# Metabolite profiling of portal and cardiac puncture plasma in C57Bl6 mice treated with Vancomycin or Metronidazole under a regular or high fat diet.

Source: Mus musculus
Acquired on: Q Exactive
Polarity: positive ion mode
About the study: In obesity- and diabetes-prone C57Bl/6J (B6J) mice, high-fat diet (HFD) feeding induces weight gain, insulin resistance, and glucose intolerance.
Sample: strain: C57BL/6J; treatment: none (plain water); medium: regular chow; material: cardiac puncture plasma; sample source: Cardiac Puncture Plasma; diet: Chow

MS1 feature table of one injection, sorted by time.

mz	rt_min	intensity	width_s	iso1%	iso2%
196.153	0.40	5.9e5	22	-	-
146.979	0.40	3.7e5	29	-	-
103.130	0.40	1.1e6	4	-	-
144.981	0.40	6.2e5	16	-	-
75.099	0.41	9.2e5	2	-	-
184.984	0.41	5.6e5	59	-	-
296.043	0.41	5.2e5	15	-	-
186.980	0.43	2.0e5	62	-	-
75.099	0.44	5.7e5	2	-	-
135.101	0.44	3.4e5	2	-	-
114.091	0.46	2.5e5	60	8	-
103.130	0.50	2.8e5	1	-	-
103.130	0.51	2.4e5	6	-	-
130.060	0.52	3.2e5	8	-	-
117.138	0.56	2.1e5	5	-	-
130.060	0.58	3.3e5	3	-	-
128.143	0.60	4.2e5	1	-	-
135.101	0.61	3.1e5	8	-	-
171.148	0.62	5.3e5	5	-	-
130.060	0.62	3.6e5	3	-	-
79.021	0.62	9.2e5	22	-	-
74.096	0.63	3.0e6	4	-	-
100.075	0.66	2.4e5	23	-	-
86.096	0.67	2.9e5	5	-	-
171.148	0.67	5.5e5	4	-	-
128.143	0.67	2.7e5	4	-	-
144.981	0.67	5.7e5	20	-	-
130.060	0.68	4.0e5	3	-	-
74.096	0.71	2.3e6	6	-	-
130.060	0.72	4.2e5	3	-	-
145.169	0.75	4.6e5	2	-	-
130.060	0.77	4.6e5	3	-	-
135.101	0.78	3.0e5	4	-	-
74.096	0.80	1.3e6	2	-	-
171.148	0.80	5.6e5	7	-	-
135.101	0.84	3.2e5	4	-	-
171.148	0.87	5.7e5	2	-	-
130.060	0.87	5.0e5	3	-	-
85.039	0.88	2.2e5	25	-	-
173.077	0.92	3.9e5	20	-	-
171.148	0.92	5.9e5	4	-	-
100.075	0.92	2.3e5	48	-	-
223.987	0.93	4.1e5	36	-	-
271.058	0.97	2.3e5	5	-	-
177.038	0.97	2.6e5	5	8	-
194.065	0.98	2.3e5	5	6	-
266.031	0.99	2.5e5	6	10	-
255.063	1.00	5.3e5	7	16	-
171.148	1.00	5.7e5	23	-	-
243.100	1.00	9.3e5	6	17	-
163.132	1.01	8.2e5	23	-	-
340.082	1.01	7.2e5	7	16	5
223.073	1.02	2.3e5	6	9	-
281.078	1.03	3.9e5	6	-	-
236.021	1.03	2.7e5	8	9	-
79.021	1.06	7.3e5	24	-	-
280.046	1.06	2.4e5	9	-	-
134.059	1.06	2.9e6	7	8	-
269.007	1.06	5.4e5	8	-	-
266.047	1.06	3.6e5	7	10	-
133.051	1.06	2.5e5	8	-	-
196.125	1.06	2.3e5	73	-	-
250.036	1.07	1.5e6	7	10	-
288.015	1.07	3.3e5	7	-	-
74.096	1.08	7.3e5	15	-	-
202.052	1.09	3.7e5	5	-	-
122.059	1.09	2.9e5	6	7	-
250.986	1.09	1.4e6	19	-	-
168.122	1.09	4.7e5	47	8	-
130.060	1.10	5.1e5	11	-	-
151.096	1.10	2.0e6	52	-	-
282.008	1.10	9.3e5	7	-	-
369.349	1.10	6.8e5	6	29	4
202.016	1.10	2.2e5	7	-	-
299.034	1.11	2.7e5	7	-	-
162.054	1.12	6.7e5	7	-	-
130.060	1.19	5.5e5	2	-	-
189.061	1.19	2.3e5	3	-	-
241.002	1.20	7.3e5	7	-	-
473.954	1.20	3.6e5	4	-	-
519.012	1.20	2.9e5	4	7	-
256.174	1.21	4.1e5	74	-	-
212.148	1.21	2.1e5	71	-	-
130.060	1.23	5.8e5	2	-	-
239.147	1.23	9.0e5	75	-	-
135.101	1.23	2.8e5	27	-	-
195.122	1.24	2.6e6	72	-	-
130.060	1.25	6.3e5	4	-	-
144.981	1.26	5.2e5	4	7	60
190.049	1.28	4.6e5	4	10	-
296.043	1.30	3.3e5	11	4	-
85.039	1.31	2.6e5	28	-	-
114.986	1.32	3.3e5	1	-	-
130.060	1.32	5.4e5	3	-	-
74.096	1.33	7.0e5	2	-	-
171.148	1.34	4.7e5	3	-	-
217.103	1.34	2.2e5	11	-	-
114.986	1.36	6.4e5	3	-	-
74.096	1.36	7.1e5	1	-	-
130.060	1.36	4.4e5	3	-	-
140.106	1.36	2.5e5	62	-	-
114.986	1.37	7.1e5	2	-	-
74.096	1.38	6.7e5	3	-	-
409.837	1.39	2.4e5	6	-	-
163.132	1.40	7.4e5	8	-	-
506.790	1.40	4.2e5	6	-	-
504.792	1.40	2.1e5	6	-	-
310.887	1.40	8.3e5	5	-	-
114.986	1.40	8.3e5	2	-	-
116.984	1.40	8.0e5	6	-	-
312.885	1.40	7.8e5	5	-	-
508.788	1.40	4.2e5	6	-	-
308.889	1.40	2.7e5	5	-	-
314.883	1.40	2.5e5	5	-	-
171.148	1.42	4.5e5	3	-	-
300.199	1.43	4.0e5	77	-	-
86.096	1.45	2.8e5	1	-	-
277.214	1.50	4.2e5	7	19	-
772.266	1.50	2.1e5	5	71	-
295.224	1.50	1.5e6	6	18	-
293.209	1.50	5.0e5	7	20	-
311.219	1.50	4.7e5	6	19	-
696.587	1.50	3.8e5	5	55	-
319.224	1.51	3.8e5	6	-	-
688.596	1.53	1.5e6	6	52	-
367.333	1.53	8.1e5	7	28	-
383.364	1.53	5.3e5	7	-	-
778.223	1.53	2.7e5	3	46	23
147.116	1.53	2.3e5	7	14	-
666.613	1.53	1.0e6	7	-	-
700.226	1.53	3.4e5	4	60	-
684.197	1.53	3.3e5	4	59	40
698.601	1.53	2.9e5	5	54	14
610.179	1.54	5.1e5	3	47	37
175.147	1.54	2.2e5	7	-	-
536.162	1.54	9.3e5	3	49	30
383.328	1.54	5.0e5	14	31	-
776.222	1.54	4.6e5	3	65	-
86.096	1.54	2.1e5	1	-	-
680.474	1.54	2.9e6	5	47	11
371.355	1.54	1.1e6	7	10	-
702.205	1.54	6.8e5	3	63	48
692.619	1.54	6.4e5	7	-	-
682.534	1.54	6.4e5	5	49	-
636.551	1.54	5.3e5	5	39	-
626.210	1.54	4.6e5	3	55	-
684.549	1.54	4.5e5	4	52	26
634.535	1.54	3.9e5	5	46	-
658.536	1.54	3.8e5	5	47	-
516.423	1.54	3.4e5	5	-	-
708.505	1.54	3.1e5	5	54	14
656.520	1.54	3.1e5	5	50	-
532.436	1.54	2.9e5	5	-	-
73.715	1.54	2.4e5	4	-	-
397.380	1.54	2.2e5	7	38	-
638.567	1.54	2.1e5	5	-	-
610.535	1.54	2.1e5	5	40	-
667.617	1.55	5.3e5	6	-	-
243.209	1.55	2.5e5	7	24	-
638.331	1.55	2.5e5	4	33	-
628.189	1.56	9.0e5	3	53	35
552.194	1.56	3.2e5	4	52	24
371.098	1.57	1.2e6	4	27	16
554.172	1.57	7.7e5	3	52	30
682.357	1.57	4.6e5	5	44	-
447.344	1.57	3.7e5	5	29	-
371.313	1.57	2.9e5	6	23	-
144.981	1.58	4.9e5	1	-	-
86.096	1.58	3.6e5	1	-	-
146.979	1.58	2.4e5	1	-	-
391.281	1.58	1.0e6	4	-	-
419.313	1.58	6.4e5	4	-	-
409.180	1.58	2.2e5	3	-	-
637.300	1.58	2.9e6	5	40	8
223.062	1.58	5.3e5	5	-	-
393.203	1.58	5.3e5	4	20	-
531.271	1.58	3.5e5	4	40	-
548.298	1.58	3.5e5	3	34	-
72.701	1.58	3.2e5	5	-	-
445.117	1.58	3.0e5	5	37	-
363.250	1.59	5.2e5	4	29	-
297.080	1.59	3.0e5	4	25	16
488.391	1.59	2.4e5	6	-	-
463.127	1.59	3.4e5	4	40	23
409.198	1.60	2.1e5	4	-	-
420.329	1.60	9.6e5	4	24	-
474.376	1.60	2.6e5	5	-	-
377.226	1.61	7.7e5	4	-	-
279.230	1.61	6.3e5	8	25	-
403.230	1.61	4.4e5	4	28	-
632.432	1.61	2.0e5	5	-	-
353.118	1.61	3.7e5	4	-	-
448.397	1.61	2.2e5	4	-	-
572.412	1.61	2.1e5	5	44	-
544.381	1.62	1.1e6	4	35	-
732.482	1.62	2.2e5	4	40	-
172.114	1.62	1.7e6	5	-	-
415.302	1.62	1.5e6	3	16	-
558.396	1.62	1.2e6	4	31	8
518.367	1.62	6.8e5	4	30	-
149.022	1.62	6.6e5	6	-	-
446.345	1.62	3.4e5	4	-	-
618.416	1.62	3.1e5	4	-	-
518.402	1.62	2.6e5	4	-	-
431.349	1.62	2.1e5	3	-	-
788.280	1.62	2.1e5	4	38	-
432.329	1.63	1.6e6	3	26	5
718.467	1.63	1.4e6	4	43	11
299.256	1.63	6.4e5	5	20	-
204.086	1.63	6.4e5	6	-	-
535.321	1.63	3.7e5	3	36	-
251.045	1.63	3.7e5	3	-	-
460.360	1.63	3.2e5	5	-	-
397.292	1.63	3.1e5	3	-	-
222.096	1.63	2.3e5	7	-	-
395.203	1.63	2.0e5	3	-	-
492.423	1.63	2.0e5	3	-	-
516.350	1.63	2.1e6	3	35	-
337.141	1.63	7.5e5	3	14	16
279.157	1.63	6.8e5	3	-	-
281.245	1.63	4.8e5	6	-	-
512.283	1.63	4.3e5	2	45	-
668.250	1.63	4.2e5	3	32	-
349.271	1.63	2.9e5	4	-	-
313.141	1.63	2.6e5	3	-	-
156.137	1.63	2.4e5	3	-	-
401.287	1.63	2.3e5	4	-	-
506.236	1.63	1.6e6	3	29	7
430.313	1.63	1.2e6	3	28	-
556.271	1.63	8.4e5	3	33	-
590.386	1.63	5.8e5	3	35	-
704.451	1.63	4.8e5	3	44	-
227.199	1.63	4.5e5	8	15	-
345.254	1.63	3.8e5	3	27	-
418.314	1.63	3.7e5	3	-	-
604.402	1.63	3.4e5	4	37	-
469.386	1.63	2.7e5	5	-	-
730.467	1.63	2.5e5	5	-	-
205.085	1.63	2.4e5	3	-	-
171.137	1.63	2.3e5	5	-	-
444.329	1.63	2.0e5	3	-	-
163.074	1.64	2.1e6	3	10	-
182.080	1.64	1.7e6	3	10	-
488.319	1.64	1.5e6	8	26	-
404.298	1.64	1.0e6	3	25	-
790.524	1.64	7.7e5	4	42	-
716.452	1.64	6.5e5	3	40	-
360.178	1.64	4.4e5	2	26	-
413.287	1.64	4.3e5	4	26	-
387.271	1.64	3.4e5	3	-	-
353.136	1.64	3.3e5	2	-	-
702.436	1.64	3.0e5	3	53	-
489.208	1.64	2.6e5	3	-	-
321.164	1.64	1.3e6	3	17	9
343.151	1.64	9.0e5	3	19	-
150.054	1.64	6.0e5	3	-	-
490.371	1.64	5.2e5	3	43	-
116.052	1.64	5.2e5	4	-	-
341.350	1.64	4.3e5	5	-	-
390.282	1.64	4.0e5	3	-	-
562.355	1.64	3.5e5	4	36	-
531.404	1.65	2.1e6	3	32	-
690.436	1.65	1.1e6	3	41	12
416.296	1.65	8.0e5	3	25	-
402.282	1.65	5.7e5	3	25	-
199.168	1.65	5.2e5	5	-	-
688.420	1.65	4.6e5	3	50	-
164.033	1.65	4.6e5	3	-	-
504.351	1.65	4.5e5	5	39	-
443.309	1.65	4.2e5	3	-	-
269.097	1.65	3.5e5	3	-	-
144.981	1.65	3.3e5	1	-	-
445.365	1.65	3.0e5	8	-	-
373.256	1.65	3.0e5	3	-	-
376.266	1.65	2.9e5	4	-	-
504.277	1.65	2.9e5	3	-	-
269.245	1.65	2.7e5	3	-	-
225.183	1.65	2.7e5	6	-	-
388.266	1.65	2.5e5	4	-	-
762.492	1.65	1.2e6	3	52	14
676.420	1.65	6.3e5	3	36	-
442.168	1.65	3.9e5	4	25	-
576.371	1.65	3.6e5	4	-	-
297.240	1.65	2.8e5	5	-	-
748.477	1.66	2.0e6	3	40	11
446.307	1.66	9.4e5	6	27	-
476.355	1.66	3.0e5	4	38	38
330.261	1.66	2.9e5	8	-	-
86.096	1.66	2.7e5	2	-	-
303.229	1.66	9.7e5	4	25	-
264.052	1.66	8.6e5	3	10	-
223.168	1.66	8.4e5	5	-	-
184.096	1.66	7.0e5	3	-	-
662.406	1.66	6.6e5	3	42	-
590.422	1.66	5.3e5	4	35	-
578.255	1.66	4.1e5	4	37	-
452.334	1.66	3.6e5	3	27	-
477.322	1.66	3.5e5	5	-	-
648.390	1.66	3.4e5	4	49	-
491.338	1.66	2.9e5	4	-	-
251.199	1.66	2.7e5	6	-	-
604.437	1.66	2.5e5	5	38	-
462.338	1.66	2.4e5	6	-	-
358.199	1.66	2.2e5	3	-	-
734.270	1.66	2.1e5	5	-	-
577.480	1.66	2.0e5	5	47	-
221.152	1.67	8.0e5	5	17	-
473.308	1.67	6.1e5	4	-	-
195.137	1.67	3.0e5	11	-	-
781.463	1.67	2.8e5	4	40	-
385.344	1.67	2.6e5	5	33	-
660.390	1.67	2.0e5	3	-	-
674.405	1.67	2.0e5	5	53	-
666.613	1.67	8.4e5	4	50	-
734.462	1.67	6.5e5	4	45	-
688.596	1.67	4.4e5	4	-	-
634.375	1.67	3.1e5	4	-	-
327.229	1.67	2.3e5	4	-	-
559.380	1.68	4.6e5	4	-	-
265.178	1.68	3.1e5	8	-	-
692.619	1.68	2.6e5	4	-	-
149.132	1.68	2.3e5	4	-	-
476.319	1.68	1.1e6	5	-	-
490.335	1.68	1.0e6	5	-	-
720.446	1.68	5.1e5	5	48	-
161.131	1.68	4.0e5	4	-	-
285.092	1.68	3.3e5	4	-	-
147.116	1.68	2.6e5	4	-	-
567.346	1.68	2.1e5	3	-	-
576.406	1.69	2.2e6	4	33	9
383.364	1.69	1.4e6	2	28	-
223.987	1.69	7.3e5	5	-	-
397.380	1.69	7.2e5	2	35	-
243.209	1.69	3.1e5	2	-	-
614.239	1.69	3.1e5	4	-	-
175.147	1.69	2.8e5	3	-	-
121.100	1.69	2.6e5	3	-	-
527.354	1.69	2.5e5	4	-	-
562.391	1.69	1.9e6	4	35	8
459.292	1.69	7.5e5	4	-	-
467.259	1.69	7.1e5	3	28	-
545.365	1.69	4.9e5	4	-	-
135.116	1.69	4.3e5	4	-	-
413.214	1.69	3.9e5	7	-	-
381.349	1.69	2.5e5	2	-	-
219.209	1.69	2.2e5	2	-	-
301.214	1.69	2.2e5	5	-	-
648.462	1.69	2.0e5	4	-	-
441.282	1.69	2.0e5	4	-	-
513.339	1.69	2.9e6	4	33	7
502.241	1.69	1.0e6	4	31	-
244.131	1.69	7.9e5	3	15	-
427.266	1.70	2.8e6	3	27	-
634.447	1.70	2.5e6	4	38	9
553.332	1.70	2.4e6	4	29	7
373.271	1.70	1.8e6	3	26	-
355.260	1.70	5.1e5	3	25	-
639.402	1.70	3.9e5	4	30	-
313.319	1.70	3.6e5	4	-	-
706.431	1.70	3.4e5	4	37	-
620.359	1.70	3.2e5	3	-	-
599.411	1.70	2.5e5	3	-	-
354.261	1.70	2.2e5	5	-	-
396.238	1.70	2.0e5	2	-	-
448.288	1.70	1.9e6	3	27	5
431.261	1.70	1.8e6	3	-	-
334.220	1.70	9.1e5	5	-	-
539.316	1.70	5.7e5	4	38	-
413.250	1.70	5.2e5	4	-	-
180.101	1.70	2.2e5	5	-	-
320.204	1.70	2.1e5	8	-	-
517.334	1.71	1.4e6	4	-	-
474.303	1.71	1.3e6	5	24	-
499.323	1.71	1.0e6	3	30	-
317.193	1.71	8.7e5	5	-	-
620.431	1.71	6.8e5	4	35	-
692.415	1.71	2.5e5	4	-	-
678.399	1.71	2.1e5	5	-	-
317.208	1.71	2.0e5	3	-	-
353.245	1.72	1.6e6	3	28	-
362.251	1.72	3.0e5	6	-	-
547.364	1.72	2.5e5	5	-	-
466.246	1.72	2.0e5	5	-	-
399.235	1.72	8.2e5	3	25	-
458.271	1.72	5.8e5	2	-	-
449.146	1.72	5.2e5	4	26	-
203.090	1.72	4.8e5	5	-	-
646.535	1.72	4.7e5	3	47	-
313.235	1.72	4.3e5	5	-	-
274.199	1.72	4.2e5	9	-	-
417.245	1.73	2.5e6	3	17	-
431.297	1.73	7.5e5	5	-	-
462.199	1.73	6.5e5	3	36	-
448.324	1.73	5.5e5	4	33	-
345.225	1.73	4.5e5	6	-	-
439.227	1.73	4.2e5	4	32	-
399.271	1.73	2.5e5	6	-	-
277.126	1.73	2.1e6	5	11	-
571.379	1.73	7.8e5	4	41	-
671.266	1.73	7.6e5	4	50	-
